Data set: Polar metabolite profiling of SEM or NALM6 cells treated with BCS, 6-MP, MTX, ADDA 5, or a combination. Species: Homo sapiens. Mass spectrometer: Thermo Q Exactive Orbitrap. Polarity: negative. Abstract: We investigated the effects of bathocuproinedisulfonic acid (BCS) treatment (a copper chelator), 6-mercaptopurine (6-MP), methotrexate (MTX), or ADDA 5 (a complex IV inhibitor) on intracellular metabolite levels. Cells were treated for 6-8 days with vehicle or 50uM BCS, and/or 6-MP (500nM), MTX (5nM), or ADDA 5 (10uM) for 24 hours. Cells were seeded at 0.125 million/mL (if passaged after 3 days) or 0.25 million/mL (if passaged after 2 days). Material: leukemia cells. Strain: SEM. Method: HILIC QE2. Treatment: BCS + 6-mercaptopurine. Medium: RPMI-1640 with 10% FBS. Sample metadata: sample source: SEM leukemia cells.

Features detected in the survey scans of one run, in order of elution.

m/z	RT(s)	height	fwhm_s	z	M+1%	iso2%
115.005	503	1.5e6	6	-	-	-
291.083	503	8.3e5	11	-	-	-
185.010	503	4.4e5	12	-	-	-
156.031	503	4.1e5	10	-	-	-
271.067	503	3.1e5	7	-	-	-
174.013	503	3.0e5	19	-	-	-
342.979	503	2.8e5	10	-	-	-
148.035	503	2.6e5	18	-	-	-
380.986	504	2.7e5	15	-	-	-
160.993	504	2.8e6	12	1	6	6
71.014	504	1.2e6	4	-	-	-
664.119	504	8.4e5	10	1	26	4
130.982	504	4.6e5	12	-	-	-
141.021	504	3.3e5	12	-	-	-
315.034	504	3.0e5	12	-	-	-
307.067	504	2.8e5	16	-	-	-
342.022	504	2.8e5	10	-	-	-
166.055	504	2.0e5	12	-	-	-
226.997	506	1.7e6	8	-	-	-
228.994	506	5.7e5	7	-	-	-
213.982	506	4.6e5	19	-	-	-
189.041	506	4.6e5	15	-	-	-
215.068	506	3.5e5	12	-	-	-
124.989	506	2.6e5	12	-	-	-
126.021	506	2.5e5	12	-	-	-
343.052	506	2.0e5	6	-	-	-
281.051	507	2.7e6	4	1	11	3
147.020	507	2.2e6	4	-	-	-
263.041	507	1.0e6	6	-	-	-
262.057	507	7.6e5	12	-	-	-
353.054	507	6.5e5	18	1	18	-
259.057	507	4.4e5	7	1	5	-
311.062	507	4.2e5	6	-	-	-
302.052	507	3.1e5	11	-	-	-
350.054	507	2.9e5	13	-	-	-
330.021	507	2.7e5	6	-	-	-
310.998	507	2.6e5	12	-	-	-
291.008	507	2.1e5	23	-	-	-
260.992	509	6.9e5	3	-	-	-
153.020	509	3.1e5	6	-	-	-
